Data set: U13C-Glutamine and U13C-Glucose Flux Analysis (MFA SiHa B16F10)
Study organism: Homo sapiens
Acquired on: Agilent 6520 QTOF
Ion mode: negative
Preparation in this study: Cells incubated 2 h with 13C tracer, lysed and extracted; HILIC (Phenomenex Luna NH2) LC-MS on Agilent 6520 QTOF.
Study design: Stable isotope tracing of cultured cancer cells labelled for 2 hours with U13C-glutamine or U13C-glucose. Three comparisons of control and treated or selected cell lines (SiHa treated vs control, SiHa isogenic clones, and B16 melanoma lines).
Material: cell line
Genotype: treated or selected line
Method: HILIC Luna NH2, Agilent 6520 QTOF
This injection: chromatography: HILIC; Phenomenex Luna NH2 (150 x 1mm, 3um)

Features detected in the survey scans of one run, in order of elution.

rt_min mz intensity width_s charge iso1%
3.59 337.310 2.3e3 20 - -
3.59 731.525 1.6e3 10 - -
3.59 717.480 1.4e3 9 - -
3.59 121.030 1.3e3 24 - -
3.59 714.501 1.2e3 14 - -
3.59 370.277 1.2e3 17 - -
3.61 151.060 2.6e3 60 - -
3.61 201.023 1.8e3 18 - -
3.61 384.258 1.7e3 28 - -
3.61 497.364 1.6e3 17 - -
3.61 308.190 1.3e3 16 - -
3.61 502.296 1.2e3 19 - -
3.63 371.143 3.0e3 42 - -
3.63 230.997 2.9e3 17 - -
3.63 515.330 2.4e3 22 1 42
3.63 335.293 1.2e3 20 - -
3.64 491.330 3.1e3 23 - -
3.64 293.282 2.6e3 8 - -
3.64 540.332 1.4e3 25 - -
3.64 367.348 1.3e3 9 - -
3.66 466.324 2.8e3 22 - -
3.66 214.093 2.3e3 24 - -
3.66 342.241 1.5e3 6 - -
3.68 365.341 3.8e3 19 1 35
3.68 353.149 2.9e3 30 - -
3.68 270.251 1.8e3 20 - -
3.68 487.303 1.7e3 20 - -
3.68 312.292 1.6e3 21 - -
3.68 481.328 1.4e3 14 - -
3.69 212.087 4.1e3 66 - -
3.69 113.024 3.8e3 87 - -
3.69 461.312 3.7e3 23 - -
3.69 463.324 3.1e3 22 - -
3.69 514.316 2.6e3 27 - -
3.69 339.323 2.0e3 24 - -
3.69 271.228 1.7e3 10 - -
3.69 496.352 1.5e3 23 - -
3.69 490.319 1.5e3 24 - -
3.69 290.055 1.4e3 22 - -
3.69 464.321 1.1e3 25 - -
3.71 287.272 4.4e3 19 1 28
3.71 465.314 4.1e3 24 - -
3.71 291.286 3.9e3 20 - -
3.71 380.251 1.7e3 18 - -
3.71 268.237 1.5e3 19 - -
3.71 299.259 1.4e3 18 - -
3.71 714.504 1.3e3 48 - -
3.71 813.561 1.1e3 42 - -
3.73 832.641 4.1e3 28 - -
3.73 494.338 1.8e3 10 - -
3.73 821.569 1.3e3 12 1 64
3.74 260.249 1.7e3 12 - -
3.74 241.077 1.7e3 14 - -
3.74 352.224 1.4e3 21 - -
3.74 343.164 1.4e3 5 - -
3.74 862.607 1.3e3 18 - -
3.74 767.549 1.2e3 6 - -
3.76 277.218 2.3e3 21 - -
3.76 271.233 1.5e3 16 - -
3.76 443.316 1.4e3 23 - -
3.76 296.265 1.3e3 6 - -
3.78 553.191 1.3e3 109 - -
3.79 982.995 4.6e3 4 - -
3.79 387.175 2.4e3 16 - -
3.79 481.317 1.4e3 9 - -
3.81 406.157 2.1e3 30 - -
3.81 435.299 1.7e3 15 - -
3.81 367.353 1.6e3 10 - -
3.81 345.126 1.4e3 14 - -
3.83 265.265 4.6e3 19 - -
3.83 537.318 4.3e3 25 1 38
3.83 349.203 1.7e3 25 - -
3.83 462.308 1.4e3 10 - -
3.83 370.132 1.4e3 15 - -
3.83 471.341 1.2e3 12 - -
3.83 445.347 1.1e3 14 - -
3.84 558.210 2.5e3 98 - -
3.84 117.037 2.0e3 76 - -
3.84 861.608 1.7e3 24 - -
3.84 539.325 1.5e3 29 - -
3.84 299.253 1.3e3 16 - -
3.84 300.198 1.2e3 26 - -
3.86 442.318 3.0e3 28 - -
3.86 440.307 1.8e3 28 - -
3.86 660.460 1.6e3 37 - -
3.86 403.303 1.4e3 26 - -
3.86 199.077 1.1e3 6 - -
3.88 814.555 2.7e3 46 - -
3.88 143.035 1.9e3 45 - -
3.88 260.246 1.8e3 8 - -
3.88 71.015 1.6e3 39 - -
3.88 838.563 1.5e3 36 - -
3.88 258.240 1.5e3 14 - -
3.88 748.762 1.4e3 12 - -
3.88 92.122 1.3e3 33 - -
3.88 251.201 1.3e3 25 - -
3.88 232.923 1.3e3 44 - -
3.89 780.554 4.3e3 55 - -
3.89 101.025 1.4e3 64 - -
3.89 557.287 1.3e3 22 - -
3.91 297.245 4.4e3 18 - -
3.91 821.582 1.5e3 29 1 66
3.91 226.076 1.4e3 21 - -
3.91 486.283 1.3e3 32 - -
3.91 523.303 1.2e3 20 - -
3.93 512.301 4.2e3 27 - -
3.93 757.547 3.7e3 46 - -
3.93 182.074 1.6e3 76 - -
3.93 443.181 1.2e3 10 - -
3.93 819.569 1.1e3 12 - -
3.94 100.031 4.4e3 97 - -
3.94 161.045 3.4e3 68 - -
3.94 535.303 3.3e3 28 - -
3.94 235.226 2.4e3 26 - -
3.94 513.304 2.3e3 23 - -
3.94 226.072 1.5e3 19 - -
3.96 387.178 2.9e3 9 - -
3.96 356.174 2.4e3 52 - -
3.96 285.043 1.3e3 12 - -
3.96 517.318 1.3e3 36 - -
3.98 829.638 4.4e3 27 1 51
3.98 687.480 3.1e3 32 - -
3.98 376.144 2.9e3 48 - -
3.98 122.045 1.7e3 44 - -
3.98 186.083 1.4e3 17 - -
3.98 277.076 1.3e3 12 - -
3.98 443.176 1.2e3 19 - -
3.99 367.357 2.1e3 23 - -
3.99 413.284 2.1e3 21 - -
3.99 243.063 2.0e3 21 - -
3.99 226.019 1.9e3 18 - -
3.99 536.294 1.5e3 23 - -
3.99 229.092 1.3e3 50 - -
3.99 237.235 1.2e3 14 - -
4.01 299.103 3.9e3 23 - -
4.01 555.272 3.2e3 24 1 37
4.01 180.060 2.7e3 67 - -
4.01 482.176 2.4e3 24 - -
4.01 290.046 1.9e3 12 - -
4.01 255.089 1.7e3 15 - -
4.01 447.136 1.5e3 21 - -
4.01 566.206 1.4e3 45 - -
4.01 704.575 1.4e3 30 - -
4.01 499.373 1.2e3 25 - -
4.03 533.288 2.8e3 28 1 37
4.03 231.214 2.7e3 24 - -
4.03 482.171 2.6e3 13 - -
4.03 536.300 1.4e3 12 - -
4.04 855.504 3.8e3 21 1 53
4.04 233.221 3.5e3 22 - -
4.06 198.074 1.3e3 20 - -
4.06 270.149 1.2e3 5 - -
4.08 881.518 3.9e3 22 1 55
4.08 735.533 3.5e3 44 - -
4.08 277.142 3.4e3 23 - -
4.08 515.310 3.4e3 29 - -
4.08 712.492 2.8e3 34 1 43
4.08 120.040 2.0e3 133 - -
4.08 403.138 1.9e3 49 - -
4.08 227.090 1.8e3 15 - -
4.08 839.553 1.3e3 7 - -
4.08 353.050 1.2e3 25 - -
4.09 804.565 2.0e3 61 - -
4.09 214.092 1.5e3 19 - -
4.11 225.185 3.5e3 24 - -
4.11 847.600 3.1e3 20 - -
4.11 90.021 2.1e3 52 - -
4.13 567.207 2.4e3 30 - -
4.13 815.594 1.6e3 19 - -
4.13 114.031 1.5e3 24 - -
4.14 367.027 3.4e3 32 - -
4.14 713.493 1.5e3 18 - -
4.14 404.139 1.4e3 51 - -
4.14 226.075 1.4e3 16 - -
4.16 912.569 2.6e3 28 - -
4.16 910.554 2.4e3 20 - -
4.16 433.146 2.3e3 44 - -
4.16 213.185 1.7e3 33 - -
4.18 573.215 4.4e3 30 - -
4.18 909.555 2.5e3 19 - -
4.18 892.617 1.9e3 26 - -
4.18 455.283 1.6e3 8 - -
4.18 217.038 1.4e3 18 - -
4.18 286.105 1.4e3 17 - -
4.18 183.072 1.2e3 15 - -
4.19 211.077 4.4e3 130 - -
4.19 847.583 3.3e3 5 - -
4.19 572.216 2.7e3 29 - -
4.19 371.149 2.6e3 16 - -
4.19 870.553 1.7e3 13 - -
4.19 767.551 1.6e3 39 1 54
4.19 495.275 1.5e3 30 - -
4.19 213.081 1.2e3 19 - -
4.21 805.500 2.6e3 12 - -
4.21 91.032 2.1e3 68 - -
4.21 298.148 2.1e3 39 - -
4.21 841.555 1.9e3 64 - -
4.21 816.542 1.8e3 21 - -
4.21 482.169 1.8e3 8 - -
4.21 475.133 1.7e3 106 - -
